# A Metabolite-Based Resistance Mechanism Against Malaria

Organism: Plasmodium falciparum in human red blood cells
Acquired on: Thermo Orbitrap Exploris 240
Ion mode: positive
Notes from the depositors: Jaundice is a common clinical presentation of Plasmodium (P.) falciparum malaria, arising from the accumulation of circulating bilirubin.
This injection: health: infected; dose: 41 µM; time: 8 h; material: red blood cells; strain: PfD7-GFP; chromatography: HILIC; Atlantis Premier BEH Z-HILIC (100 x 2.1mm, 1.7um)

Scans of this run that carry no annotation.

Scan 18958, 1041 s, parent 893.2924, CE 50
strong (>30%): 582.283 721.417 767.445 772.421 888.686

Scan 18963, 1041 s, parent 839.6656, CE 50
strong (>30%): 110.071 120.081 143.179 341.146
medium (5-30%): 132.978 837.544

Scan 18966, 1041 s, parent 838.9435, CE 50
strong (>30%): 110.072 120.082 127.847 129.103 159.091 615.125 675.917

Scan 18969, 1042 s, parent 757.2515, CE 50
strong (>30%): 654.364

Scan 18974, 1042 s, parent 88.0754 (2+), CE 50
strong (>30%): 70.065 88.076
medium (5-30%): 43.018 58.713 60.346 61.938 94.811 145.696

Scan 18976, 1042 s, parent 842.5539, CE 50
strong (>30%): 438.830 501.327 629.273

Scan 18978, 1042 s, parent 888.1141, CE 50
strong (>30%): 110.071 120.081 172.435
medium (5-30%): 212.382

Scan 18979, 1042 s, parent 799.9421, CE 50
strong (>30%): 415.276 588.574 620.113

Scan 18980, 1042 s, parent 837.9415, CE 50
strong (>30%): 106.734 110.071 156.793 157.532 206.790 260.389 395.590 495.908

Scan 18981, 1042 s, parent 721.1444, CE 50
strong (>30%): 802.789 1016.911 2554.908 2917.259

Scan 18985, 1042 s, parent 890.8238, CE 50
strong (>30%): 553.308 654.359 767.440 768.447 772.427 866.513
medium (5-30%): 412.221 441.192 445.210 456.211 467.194 471.262 528.252 536.281 546.256 554.291 595.332 599.320 655.364 750.433 772.922 813.436 820.484 864.480 874.450 876.498

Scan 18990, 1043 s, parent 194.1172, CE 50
strong (>30%): 135.044 194.117
medium (5-30%): 58.065 107.049
